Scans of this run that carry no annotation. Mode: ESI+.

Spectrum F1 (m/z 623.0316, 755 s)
331.953 113
351.963 75
393.972 226
413.974 152
415.972 126
455.986 220
457.982 79
475.991 217
477.989 377
478.986 69
540.007 999
541.007 124
558.016 360
623.032 908

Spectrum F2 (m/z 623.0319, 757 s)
289.940 86
331.952 128
351.956 82
393.968 244
413.975 194
415.970 158
455.988 199
457.984 78
475.991 235
477.989 409
540.004 999
541.009 123
558.017 363
623.034 932

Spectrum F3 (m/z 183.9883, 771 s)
97.969 282
113.964 473
116.969 164
130.960 169
131.974 999
132.958 275
136.952 156
140.922 83
141.955 148
142.967 109
148.975 524
154.960 240
159.966 115
164.949 100

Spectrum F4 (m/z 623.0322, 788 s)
289.942 89
331.952 129
351.958 83
393.969 279
413.976 171
415.973 135
455.987 207
475.994 249
477.988 374
478.987 71
540.006 999
541.009 122
558.016 361
623.032 883

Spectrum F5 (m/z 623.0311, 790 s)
289.940 70
331.952 124
351.960 89
393.971 239
413.976 130
415.973 155
455.987 211
457.985 75
475.996 241
477.988 372
540.008 999
541.008 119
558.016 347
623.032 889

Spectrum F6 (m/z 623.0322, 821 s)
289.944 71
331.952 119
351.958 98
393.970 246
413.974 177
415.972 165
455.988 222
457.986 68
475.992 216
477.990 402
540.006 999
541.008 120
558.017 350
623.031 939

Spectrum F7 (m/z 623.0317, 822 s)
289.944 74
331.954 115
351.960 87
393.970 236
413.977 142
415.972 149
455.986 200
457.983 80
475.993 242
477.989 456
540.006 999
541.009 99
558.017 359
623.030 861

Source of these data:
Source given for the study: animalia
Acquired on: maXis
Preparation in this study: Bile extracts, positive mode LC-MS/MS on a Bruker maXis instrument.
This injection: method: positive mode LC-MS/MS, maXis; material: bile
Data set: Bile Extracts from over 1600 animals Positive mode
